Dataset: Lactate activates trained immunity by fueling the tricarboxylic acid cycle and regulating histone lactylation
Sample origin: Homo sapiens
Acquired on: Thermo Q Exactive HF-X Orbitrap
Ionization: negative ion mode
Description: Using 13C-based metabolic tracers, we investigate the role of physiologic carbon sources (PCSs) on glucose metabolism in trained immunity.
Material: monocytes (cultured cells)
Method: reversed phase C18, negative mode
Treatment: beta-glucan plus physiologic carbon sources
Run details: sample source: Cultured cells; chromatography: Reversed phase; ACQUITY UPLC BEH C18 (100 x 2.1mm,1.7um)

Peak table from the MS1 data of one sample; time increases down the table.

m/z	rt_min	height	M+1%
803.6276	3.72	1.0e4	-
145.0507	3.73	1.8e4	-
868.1067	3.73	1.5e4	36
811.1126	3.73	1.3e4	85
191.0198	3.73	3.3e4	-
87.1302	3.73	2.6e4	-
806.6364	3.73	1.2e4	-
822.1058	3.73	9.8e3	36
323.0884	3.74	1.4e5	14
806.1349	3.74	7.8e4	31
218.0491	3.74	4.8e4	8
246.0439	3.74	4.3e4	10
803.1263	3.74	1.7e4	22
228.0334	3.74	1.3e4	-
437.0866	3.74	1.1e4	-
145.0871	3.75	1.2e4	-
188.0387	3.75	1.1e4	-
203.0020	3.78	1.9e4	-
140.9862	3.78	1.9e4	-
306.0288	3.78	1.0e4	-
130.0874	3.78	9.9e4	-
206.0822	3.78	7.8e4	12
216.0335	3.78	5.1e4	-
96.9696	3.78	4.0e4	-
215.1124	3.78	1.3e4	-
124.0074	3.80	1.6e5	-
225.0225	3.80	3.0e4	-
135.0313	3.80	1.6e4	-
145.0507	3.81	1.2e4	-
184.0979	3.83	3.3e4	12
263.0969	3.83	1.3e4	-
321.0947	3.84	1.1e4	-
172.9580	3.86	9.9e4	-
135.0313	3.86	1.9e4	-
145.0507	3.86	1.4e4	-
202.1085	3.87	2.6e5	10
146.9613	3.87	6.1e4	-
279.0806	3.87	2.3e4	17
270.0955	3.87	1.1e4	-
260.0595	3.89	1.2e5	10
151.0262	3.89	5.4e4	-
216.0698	3.89	2.2e4	-
134.0473	3.90	4.1e4	-
304.9137	3.90	1.4e4	-
124.0074	3.90	1.5e5	3
201.1132	3.90	2.9e4	-
294.1015	3.90	1.5e4	-
317.0811	3.90	1.3e4	-
220.8531	3.90	1.1e4	-
112.9857	3.91	2.2e5	-
88.0404	3.91	6.6e4	4
190.9285	3.91	6.4e4	-
111.0200	3.91	5.8e4	-
127.0150	3.91	3.8e4	-
295.0391	3.92	3.8e4	15
146.9613	3.93	5.9e4	-
105.0193	3.93	1.3e4	-
112.9857	3.95	2.2e5	-
135.0313	3.95	1.7e4	-
226.1196	3.96	1.2e4	-
278.0701	3.97	2.3e5	10
145.0507	3.98	1.4e4	-
124.0074	3.99	1.4e5	-
262.0388	3.99	3.7e4	11
135.0313	3.99	1.3e4	-
455.0971	4.01	2.2e5	18
277.1224	4.01	1.6e4	-
523.0839	4.01	1.5e4	30
145.0507	4.01	1.5e4	-
260.0595	4.01	1.3e4	-
313.0992	4.01	1.0e4	-
124.0074	4.03	1.3e5	-
121.0296	4.03	2.4e5	8
175.0976	4.04	2.8e4	-
320.8862	4.04	1.3e4	-
294.0551	4.05	3.5e4	11
135.0313	4.05	1.5e4	-
105.0193	4.05	1.3e4	-
230.8684	4.06	1.2e5	-
232.8654	4.06	1.2e4	-
259.0213	4.08	1.3e4	-
145.0871	4.09	8.8e4	7
275.1034	4.09	1.5e4	-
124.0074	4.09	1.2e5	-
130.0874	4.09	9.2e4	-
146.9387	4.09	7.1e4	-
114.0561	4.09	3.1e4	-
218.0821	4.09	3.0e4	12
233.0929	4.10	1.6e4	-
182.0459	4.11	3.4e4	-
145.0507	4.11	1.5e4	-
309.1124	4.12	2.7e4	13
122.0248	4.13	7.4e4	-
105.0193	4.14	1.4e4	-
304.0799	4.14	9.8e3	-
236.0927	4.15	1.7e5	14
271.9843	4.15	1.4e4	-
244.0646	4.16	1.3e4	-
145.0507	4.17	1.4e4	-
146.9613	4.18	5.7e4	-
260.1037	4.18	1.3e4	-
276.9188	4.18	9.8e3	-
118.9663	4.19	1.4e4	-
105.0193	4.19	1.3e4	-
263.1398	4.20	3.4e4	16
243.1711	4.20	2.4e4	-
94.9806	4.20	3.9e4	-
396.1233	4.22	1.4e4	28
179.1078	4.23	2.3e4	-
243.0442	4.23	2.0e4	-
253.0173	4.23	1.9e4	14
124.0074	4.24	1.3e5	-
135.0313	4.24	1.6e4	-
145.0507	4.24	1.4e4	-
122.0248	4.24	7.2e4	-
105.0193	4.24	1.3e4	-
212.9792	4.27	1.6e5	4
229.1271	4.28	2.0e4	-
135.0313	4.28	1.6e4	-
145.0507	4.28	1.3e4	-
226.1084	4.30	4.2e4	14
296.0596	4.30	2.1e4	-
112.9857	4.31	2.7e5	-
124.0074	4.31	1.2e5	-
105.0193	4.31	1.3e4	-
461.2072	4.31	1.2e4	-
122.0248	4.32	7.6e4	-
236.0596	4.32	1.2e4	-
243.0443	4.32	1.9e4	-
134.0473	4.33	8.2e4	7
288.0908	4.34	1.3e4	-
296.0820	4.34	3.0e4	16
342.0877	4.35	2.1e5	13
134.0473	4.35	1.0e5	6
332.0588	4.35	9.1e4	9
146.9613	4.35	6.1e4	-
110.9758	4.35	5.7e4	-
140.9862	4.35	1.7e4	-
359.0777	4.35	1.1e4	-
359.1246	4.35	1.0e4	-
122.0248	4.37	7.5e4	-
88.0404	4.37	6.2e4	-
175.0976	4.37	3.6e4	9
105.0193	4.37	1.2e4	-
222.0804	4.38	3.8e4	11
146.9661	4.39	4.5e4	-
145.0507	4.39	1.8e4	-
245.1504	4.39	1.3e4	-
303.1381	4.39	1.8e4	15
112.9857	4.40	2.8e5	-
134.0473	4.40	4.1e4	-
374.1754	4.42	4.5e4	18
112.9857	4.43	2.7e5	-
443.1180	4.43	1.0e4	-
354.9759	4.44	2.5e4	13
346.9441	4.45	2.6e4	-
344.9470	4.45	2.3e4	-
348.9411	4.45	1.4e4	-
124.0074	4.46	1.4e5	-
88.0404	4.46	5.8e4	-
243.1712	4.46	4.5e4	10
257.0599	4.46	2.2e4	-
105.0193	4.47	1.5e4	-
146.9613	4.47	5.8e4	-
303.1382	4.47	5.7e4	13
232.0647	4.47	2.1e4	-
89.0256	4.47	9.9e3	-
202.0543	4.49	1.2e5	7
236.0960	4.50	5.5e4	8
145.0507	4.50	1.7e4	-
146.9613	4.51	6.2e4	-
102.9569	4.51	6.3e4	-
204.0665	4.53	1.4e4	-
230.8819	4.53	9.9e3	-
135.0453	4.55	7.7e4	7
88.0404	4.55	5.2e4	-
213.0768	4.55	1.6e4	-
143.0714	4.56	1.2e4	-
187.8610	4.57	5.1e4	-
161.0457	4.57	4.4e4	-
323.0760	4.57	1.8e4	17
141.8682	4.57	1.2e4	-
112.0517	4.59	2.3e5	-
375.1309	4.59	2.3e5	14
438.1264	4.59	1.8e5	17
160.8422	4.59	1.2e5	3
122.0248	4.59	8.2e4	-
164.8362	4.59	3.4e4	-
189.8581	4.59	3.1e4	-
377.1470	4.59	2.0e4	14
376.1392	4.59	1.9e4	-
179.1078	4.59	1.4e4	-
511.1049	4.59	1.3e4	24
475.0555	4.59	1.2e4	-
136.0405	4.59	1.0e4	-
135.0313	4.60	1.1e4	-
140.9861	4.61	1.4e4	-
112.9857	4.62	2.6e5	-
124.0074	4.63	1.3e5	-
261.0435	4.63	1.2e4	-
